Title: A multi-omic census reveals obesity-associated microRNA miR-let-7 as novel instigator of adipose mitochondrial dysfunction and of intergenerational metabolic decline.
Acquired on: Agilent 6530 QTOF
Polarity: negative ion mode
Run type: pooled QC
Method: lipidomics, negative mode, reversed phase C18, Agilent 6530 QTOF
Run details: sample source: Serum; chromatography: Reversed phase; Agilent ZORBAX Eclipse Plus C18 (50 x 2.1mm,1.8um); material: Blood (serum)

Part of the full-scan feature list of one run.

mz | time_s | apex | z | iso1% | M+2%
851.418 | 146 | 1.1e3 | - | - | -
433.198 | 146 | 9.8e2 | - | - | -
416.310 | 146 | 2.3e3 | - | - | -
657.215 | 146 | 2.1e3 | 1 | 29 | -
351.196 | 146 | 1.8e3 | - | - | -
349.205 | 146 | 1.2e3 | - | - | -
693.429 | 147 | 2.1e3 | 1 | 49 | -
311.172 | 147 | 1.4e3 | - | - | -
687.411 | 147 | 1.3e3 | 1 | 41 | -
1174.219 | 147 | 9.2e2 | 1 | 42 | -
775.433 | 147 | 1.0e3 | 1 | 53 | -
741.507 | 147 | 1.7e3 | 1 | 49 | -
321.208 | 147 | 1.1e3 | - | - | -
419.230 | 147 | 1.0e3 | - | - | -
353.200 | 147 | 1.4e3 | - | - | -
227.200 | 147 | 1.4e3 | - | - | -
179.055 | 148 | 1.1e3 | - | - | -
523.260 | 148 | 1.1e3 | - | - | -
391.260 | 148 | 1.9e3 | - | - | -
283.264 | 148 | 1.2e3 | - | - | -
577.317 | 148 | 1.8e3 | - | - | -
59.098 | 148 | 1.1e3 | - | - | -
582.232 | 148 | 9.7e2 | - | - | -
601.279 | 149 | 1.1e3 | - | - | -
389.289 | 149 | 1.3e3 | - | - | -
629.310 | 149 | 1.5e3 | - | - | -
353.201 | 149 | 1.2e3 | - | - | -
305.214 | 149 | 1.0e3 | - | - | -
655.419 | 150 | 1.6e3 | - | - | -
113.072 | 150 | 1.5e3 | - | - | -
418.230 | 150 | 1.5e3 | - | - | -
291.199 | 151 | 9.3e2 | - | - | -
119.125 | 151 | 1.8e3 | - | - | -
225.006 | 151 | 1.2e3 | - | - | -
217.124 | 151 | 1.0e3 | - | - | -
353.205 | 152 | 1.2e3 | - | - | -
400.148 | 152 | 1.1e3 | - | - | -
456.995 | 152 | 9.1e2 | - | - | -
337.222 | 153 | 1.1e3 | - | - | -
423.151 | 153 | 9.2e2 | - | - | -
197.967 | 153 | 9.1e2 | - | - | -
159.977 | 153 | 1.3e3 | - | - | -
181.071 | 153 | 9.9e2 | - | - | -
256.238 | 153 | 1.4e3 | - | - | -
197.963 | 153 | 1.4e3 | - | - | -
154.999 | 154 | 9.2e2 | - | - | -
61.989 | 154 | 1.8e3 | - | - | -
499.170 | 154 | 2.0e3 | - | - | -
291.198 | 155 | 9.7e2 | - | - | -
132.868 | 155 | 9.6e2 | - | - | -
353.201 | 155 | 1.6e3 | - | - | -
119.154 | 156 | 1.1e3 | - | - | -
225.006 | 156 | 1.0e3 | - | - | -
233.027 | 157 | 9.5e2 | - | - | -
421.157 | 158 | 2.1e3 | - | - | -
353.199 | 158 | 1.8e3 | - | - | -
179.057 | 158 | 1.1e3 | - | - | -
309.175 | 158 | 1.9e3 | - | - | -
158.938 | 158 | 1.1e3 | - | - | -
323.220 | 159 | 1.7e3 | - | - | -
218.935 | 159 | 9.3e2 | - | - | -
341.110 | 159 | 9.2e2 | - | - | -
159.976 | 159 | 1.4e3 | - | - | -
216.934 | 159 | 1.2e3 | - | - | -
225.003 | 159 | 1.1e3 | - | - | -
423.150 | 159 | 1.0e3 | - | - | -
627.017 | 159 | 1.1e3 | - | - | -
353.202 | 160 | 1.5e3 | - | - | -
551.030 | 160 | 1.0e3 | - | - | -
159.979 | 160 | 1.5e3 | - | - | -
233.028 | 160 | 9.1e2 | - | - | -
341.109 | 161 | 1.2e3 | - | - | -
374.993 | 161 | 1.0e3 | - | - | -
545.014 | 161 | 1.3e3 | - | - | -
671.267 | 162 | 1.9e3 | 1 | 31 | 33
291.012 | 162 | 9.8e2 | - | - | -
376.100 | 162 | 1.1e3 | - | - | -
119.157 | 162 | 1.0e3 | - | - | -
337.228 | 162 | 1.2e3 | - | - | -
291.198 | 164 | 9.7e2 | - | - | -
734.501 | 165 | 1.2e3 | 1 | 60 | -
778.525 | 165 | 1.3e3 | - | - | -
397.230 | 165 | 9.1e2 | - | - | -
340.124 | 165 | 9.0e2 | - | - | -
689.249 | 166 | 1.2e3 | 1 | 33 | -
601.227 | 166 | 2.0e3 | 1 | 34 | -
683.230 | 167 | 1.7e3 | - | - | -
903.451 | 167 | 1.4e3 | 1 | 44 | -
421.252 | 167 | 1.3e3 | - | - | -
794.475 | 167 | 9.7e2 | - | - | -
339.200 | 167 | 9.6e2 | - | - | -
391.245 | 167 | 2.2e3 | 1 | 36 | -
827.464 | 167 | 1.6e3 | 1 | 57 | -
347.220 | 167 | 1.5e3 | - | - | -
1200.233 | 167 | 1.4e3 | 1 | 39 | -
497.210 | 167 | 1.4e3 | - | - | -
883.675 | 167 | 1.3e3 | - | - | -
620.366 | 167 | 1.2e3 | - | - | -
965.678 | 167 | 1.1e3 | - | - | -
459.213 | 167 | 1.1e3 | - | - | -
